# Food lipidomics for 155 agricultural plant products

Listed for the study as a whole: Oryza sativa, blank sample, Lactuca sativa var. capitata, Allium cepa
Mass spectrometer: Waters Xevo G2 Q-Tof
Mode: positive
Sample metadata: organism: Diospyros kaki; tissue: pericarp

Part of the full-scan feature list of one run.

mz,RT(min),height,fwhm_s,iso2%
496.508,5.51,8.3e2,4,-
624.235,5.51,6.1e2,4,-
575.458,5.51,5.8e2,1,-
629.550,5.51,3.5e2,3,-
976.728,5.51,3.4e2,2,-
1046.768,5.51,3.4e2,2,-
812.623,5.52,9.0e2,7,-
800.600,5.52,8.2e2,2,-
188.964,5.52,6.8e2,2,-
545.503,5.52,5.1e2,2,-
1002.754,5.52,4.4e2,3,-
810.591,5.52,3.3e2,3,-
801.593,5.52,4.4e2,2,-
640.561,5.52,4.1e2,2,-
708.601,5.52,3.7e2,2,-
697.655,5.52,3.4e2,2,-
1049.707,5.53,7.8e2,2,-
756.544,5.53,6.7e2,3,-
171.150,5.53,5.8e2,6,-
841.654,5.53,4.3e2,3,-
625.238,5.53,4.2e2,3,-
716.531,5.53,3.6e2,3,-
1032.763,5.53,3.2e2,3,-
786.611,5.53,8.0e2,3,-
816.652,5.53,7.0e2,2,-
1045.743,5.53,6.3e2,3,-
568.423,5.53,3.9e2,3,-
800.612,5.53,1.1e3,6,-
852.678,5.53,7.8e2,5,-
814.635,5.53,5.1e2,2,-
757.569,5.53,4.3e2,3,-
114.093,5.53,3.3e2,9,-
169.131,5.54,7.5e2,1,-
536.447,5.54,4.9e2,2,-
1037.712,5.54,4.7e2,1,-
838.663,5.54,3.4e2,4,-
882.674,5.54,3.3e2,2,-
1033.759,5.54,4.8e2,2,-
554.445,5.55,8.7e2,1,-
811.630,5.55,8.2e2,2,-
612.498,5.55,6.2e2,4,-
760.594,5.55,5.2e2,3,-
613.490,5.55,4.2e2,5,-
656.554,5.55,4.0e2,3,-
147.929,5.55,6.2e2,2,-
183.147,5.56,3.6e2,2,-
690.518,5.56,3.6e2,3,-
714.503,5.56,7.5e2,7,-
787.603,5.56,4.5e2,4,-
813.612,5.57,8.6e2,2,-
551.428,5.57,8.0e2,6,-
760.577,5.57,4.2e2,10,-
782.594,5.57,3.9e2,4,-
793.603,5.57,3.6e2,2,-
794.612,5.57,7.3e2,5,-
782.572,5.57,5.8e2,3,-
190.954,5.57,9.6e2,3,-
612.482,5.57,9.4e2,2,-
655.570,5.57,9.1e2,3,-
828.688,5.57,8.4e2,5,-
812.610,5.57,8.3e2,2,-
301.219,5.59,4.9e2,3,-
613.509,5.59,4.8e2,3,-
111.094,5.59,5.2e2,6,-
795.633,5.59,3.6e2,3,-
341.298,5.59,3.4e2,2,-
554.445,5.59,8.7e2,4,-
171.145,5.60,5.3e2,1,-
626.552,5.60,4.0e2,2,-
125.106,5.60,5.1e2,3,-
626.573,5.60,5.0e2,1,-
199.169,5.60,4.5e2,2,-
783.552,5.60,3.6e2,2,-
496.514,5.60,3.3e2,2,-
1020.757,5.61,5.8e2,4,-
419.330,5.61,3.8e2,1,-
758.567,5.61,5.1e2,5,-
550.420,5.61,4.9e2,3,-
860.655,5.62,6.5e2,1,-
779.630,5.62,4.9e2,5,-
663.615,5.62,3.6e2,3,-
789.610,5.62,3.4e2,3,-
171.151,5.63,9.2e2,2,-
782.556,5.63,6.1e2,2,-
796.635,5.63,4.1e2,4,-
1073.760,5.63,3.9e2,1,-
670.635,5.63,6.3e2,4,-
626.581,5.63,6.3e2,3,-
147.932,5.63,8.8e2,4,-
800.614,5.63,4.6e2,2,-
760.579,5.63,4.2e2,4,-
111.092,5.63,3.3e2,4,-
788.611,5.64,8.4e2,5,-
810.607,5.64,5.0e2,2,-
897.739,5.64,3.9e2,4,-
382.405,5.64,3.5e2,2,-
183.151,5.64,3.3e2,6,-
207.163,5.64,4.4e2,2,-
712.494,5.64,3.5e2,4,-
1073.780,5.65,8.6e2,5,-
169.135,5.65,7.3e2,10,-
626.571,5.65,5.8e2,2,-
842.690,5.65,5.1e2,1,-
896.728,5.65,4.1e2,4,-
803.639,5.65,3.5e2,2,-
137.105,5.65,3.3e2,2,-
816.642,5.65,4.2e2,3,-
690.499,5.65,4.0e2,2,-
840.648,5.65,3.8e2,2,-
139.118,5.65,3.3e2,3,-
860.657,5.66,7.5e2,2,-
1025.712,5.66,3.5e2,5,-
780.621,5.66,3.2e2,4,-
875.612,5.67,5.7e2,2,-
481.511,5.67,4.4e2,2,-
857.682,5.67,4.2e2,4,-
795.627,5.67,3.9e2,3,-
868.692,5.67,3.7e2,4,-
843.682,5.67,3.4e2,4,-
190.958,5.68,7.7e2,10,-
171.149,5.68,7.5e2,3,-
1020.736,5.68,4.6e2,2,-
167.035,5.68,3.8e2,5,-
338.338,5.68,3.6e2,5,-
1004.765,5.68,3.6e2,2,-
784.709,5.68,3.9e2,6,-
758.587,5.68,3.5e2,2,-
655.585,5.68,3.4e2,5,-
613.501,5.69,7.0e2,2,-
149.024,5.70,6.8e2,4,-
114.088,5.70,5.6e2,2,-
978.754,5.70,5.4e2,2,-
427.373,5.70,4.5e2,5,-
1007.742,5.70,4.0e2,3,-
689.496,5.70,3.3e2,3,-
684.642,5.70,8.5e2,3,-
882.713,5.70,5.7e2,2,-
1100.768,5.70,4.4e2,2,-
843.662,5.70,3.2e2,3,-
868.689,5.71,4.0e2,2,-
778.610,5.71,4.8e2,3,-
1099.782,5.71,4.4e2,2,-
777.626,5.71,8.5e2,3,-
392.293,5.71,5.7e2,2,-
188.949,5.71,4.4e2,2,-
125.108,5.71,3.6e2,4,-
423.458,5.72,6.5e2,3,-
427.381,5.72,4.8e2,3,-
784.592,5.72,3.7e2,2,-
756.539,5.72,3.4e2,3,-
789.618,5.72,3.2e2,2,-
816.657,5.72,8.5e2,3,-
183.146,5.72,5.0e2,4,-
1098.782,5.73,8.7e2,2,-
842.671,5.73,5.4e2,3,-
894.706,5.74,9.9e2,2,-
714.507,5.74,5.7e2,11,-
540.541,5.74,4.7e2,3,-
810.616,5.74,1.0e3,4,-
855.699,5.74,8.5e2,1,-
439.364,5.74,5.4e2,2,-
777.609,5.74,4.9e2,2,-
338.333,5.74,3.3e2,3,-
546.549,5.75,5.0e2,4,-
793.599,5.75,4.0e2,1,-
1099.782,5.75,4.0e2,2,-
995.777,5.75,3.7e2,2,-
500.507,5.75,1.0e3,2,-
518.509,5.75,6.1e2,3,-
479.481,5.75,6.0e2,3,-
398.434,5.75,9.4e2,2,-
147.934,5.75,7.5e2,2,-
710.664,5.75,7.0e2,2,-
1099.805,5.75,4.5e2,5,-
690.510,5.75,3.8e2,5,-
664.591,5.76,1.0e3,3,-
827.633,5.76,7.2e2,2,-
779.637,5.76,6.9e2,3,-
682.635,5.76,6.7e2,1,-
813.631,5.76,5.4e2,4,-
794.614,5.76,5.0e2,3,-
874.700,5.76,4.7e2,2,-
441.468,5.76,4.6e2,4,-
149.024,5.77,9.7e2,2,-
437.462,5.77,9.5e2,3,-
777.619,5.77,6.8e2,3,-
111.089,5.77,4.9e2,2,-
836.636,5.77,4.9e2,2,-
129.100,5.77,3.4e2,2,-
1051.742,5.77,5.3e2,3,-
780.646,5.77,3.9e2,3,-
838.640,5.77,3.9e2,5,-
251.185,5.77,3.3e2,2,-
812.618,5.78,1.1e3,2,-
816.643,5.78,5.3e2,1,-
1029.811,5.78,5.2e2,1,-
826.625,5.78,9.8e2,3,33
895.699,5.78,7.6e2,5,-
437.475,5.78,7.0e2,2,-
169.130,5.78,6.7e2,2,-
